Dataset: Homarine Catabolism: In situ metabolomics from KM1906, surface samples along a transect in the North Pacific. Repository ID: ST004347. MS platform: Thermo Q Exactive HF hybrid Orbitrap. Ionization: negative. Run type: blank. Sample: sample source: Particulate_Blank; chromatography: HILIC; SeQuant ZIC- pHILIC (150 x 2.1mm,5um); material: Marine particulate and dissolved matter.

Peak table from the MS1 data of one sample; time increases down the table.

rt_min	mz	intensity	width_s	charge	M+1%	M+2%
18.64	93.018	6.1e4	6	-	-	-
18.64	140.046	5.5e4	9	-	-	-
18.64	200.094	4.9e4	5	-	-	-
18.66	92.024	3.1e5	11	-	-	-
18.66	134.035	3.1e5	5	-	-	-
18.66	122.035	2.8e5	5	-	-	-
18.66	121.051	2.8e5	8	-	-	-
18.66	120.056	2.8e5	5	-	-	-
18.66	105.045	2.7e5	15	-	-	-
18.66	131.035	2.6e5	5	-	-	-
18.66	163.062	2.6e5	17	-	-	-
18.66	66.009	2.5e5	5	-	-	-
18.66	157.051	2.4e5	5	-	-	-
18.66	130.040	2.3e5	5	-	-	-
18.66	81.045	2.1e5	7	-	-	-
18.66	175.062	2.1e5	9	-	-	-
18.66	150.066	1.9e5	9	-	-	-
18.66	159.067	1.9e5	14	-	-	-
18.66	171.067	1.9e5	17	-	-	-
18.66	108.019	1.8e5	6	-	-	-
18.66	95.024	1.8e5	17	-	-	-
18.66	110.035	1.7e5	5	-	-	-
18.66	189.078	1.6e5	9	-	-	-
18.66	124.051	1.6e5	8	-	-	-
18.66	65.997	1.6e5	12	-	-	-
18.66	186.078	1.6e5	7	-	-	-
18.66	90.009	1.5e5	6	-	-	-
18.66	147.067	1.5e5	15	-	-	-
18.66	133.051	1.5e5	23	-	-	-
18.66	162.067	1.4e5	15	-	-	-
18.66	173.046	1.4e5	5	-	-	-
18.66	177.078	1.2e5	38	-	-	-
18.66	198.078	1.1e5	16	-	-	-
18.66	137.035	1.1e5	22	-	-	-
18.66	172.062	1.0e5	5	-	-	-
18.66	202.073	9.3e4	33	-	-	-
18.66	190.073	8.8e4	24	-	-	-
18.66	133.040	7.4e4	12	-	-	-
18.66	127.050	6.5e4	9	-	-	-
18.66	210.078	5.5e4	7	-	-	-
18.66	204.088	4.3e4	9	-	-	-
18.67	107.024	2.4e5	5	-	-	-
18.67	123.055	2.2e5	5	-	-	-
18.67	211.912	2.0e5	14	-	-	-
18.67	98.024	1.9e5	15	-	-	-
18.67	121.040	1.7e5	5	-	-	-
18.67	149.046	1.5e5	10	-	-	-
18.67	119.024	1.1e5	10	-	-	-
18.67	161.046	1.1e5	24	-	-	-
18.67	78.918	9.5e4	42	-	-	-
18.67	116.024	9.0e4	17	-	-	-
18.67	146.035	8.9e4	23	-	-	-
18.67	113.035	7.8e4	11	-	-	-
18.67	150.030	7.6e4	7	-	-	-
18.67	166.061	7.2e4	5	-	-	-
18.67	152.046	6.9e4	13	-	-	-
18.67	184.063	6.5e4	10	-	-	-
18.69	61.017	1.9e5	18	-	-	-
18.69	272.925	8.5e4	32	-	-	-
18.69	212.240	8.0e4	9	-	-	-
18.70	100.039	7.1e4	11	-	-	-
18.73	227.034	7.9e4	11	-	-	-
18.73	61.027	6.0e4	7	-	-	-
18.76	111.055	1.3e5	21	-	-	-
18.76	99.019	1.1e5	13	-	-	-
18.78	122.035	3.1e5	7	-	-	-
18.78	159.067	2.2e5	6	-	-	-
18.78	157.051	2.2e5	12	-	-	-
18.78	162.067	1.7e5	15	-	-	-
18.78	138.066	1.4e5	6	-	-	-
18.78	134.071	9.2e4	4	-	-	-
18.78	228.089	6.5e4	5	-	-	-
18.78	216.089	6.4e4	7	-	-	-
18.78	161.082	6.3e4	14	-	-	-
18.78	203.936	6.1e4	11	-	-	-
18.78	96.056	5.8e4	6	-	-	-
18.78	135.056	5.3e4	7	-	-	-
18.79	171.067	2.5e5	6	-	-	-
18.79	192.951	8.2e4	40	-	-	-
18.79	72.992	7.8e4	8	-	-	-
18.79	258.921	7.2e4	21	-	-	-
18.79	164.046	6.9e4	23	-	-	-
18.79	89.013	5.9e4	13	-	-	-
18.81	150.066	3.0e5	6	-	-	-
18.81	110.035	2.0e5	7	-	-	-
18.81	150.937	1.3e5	8	-	-	-
18.81	146.072	1.2e5	24	-	-	-
18.81	133.040	8.3e4	6	-	-	-
18.81	100.039	8.0e4	14	-	-	-
18.81	188.057	6.7e4	5	-	-	-
18.81	164.082	6.2e4	13	-	-	-
18.81	201.078	6.0e4	9	-	-	-
18.81	152.046	5.6e4	7	-	-	-
18.82	195.947	6.5e4	26	-	-	-
18.82	214.934	5.6e4	4	-	-	-
18.82	157.000	4.2e4	8	-	-	-
18.84	198.078	9.2e4	7	-	-	-
18.84	160.051	8.1e4	14	-	-	-
18.84	150.030	6.7e4	15	-	-	-
18.87	115.003	5.1e4	7	-	-	-
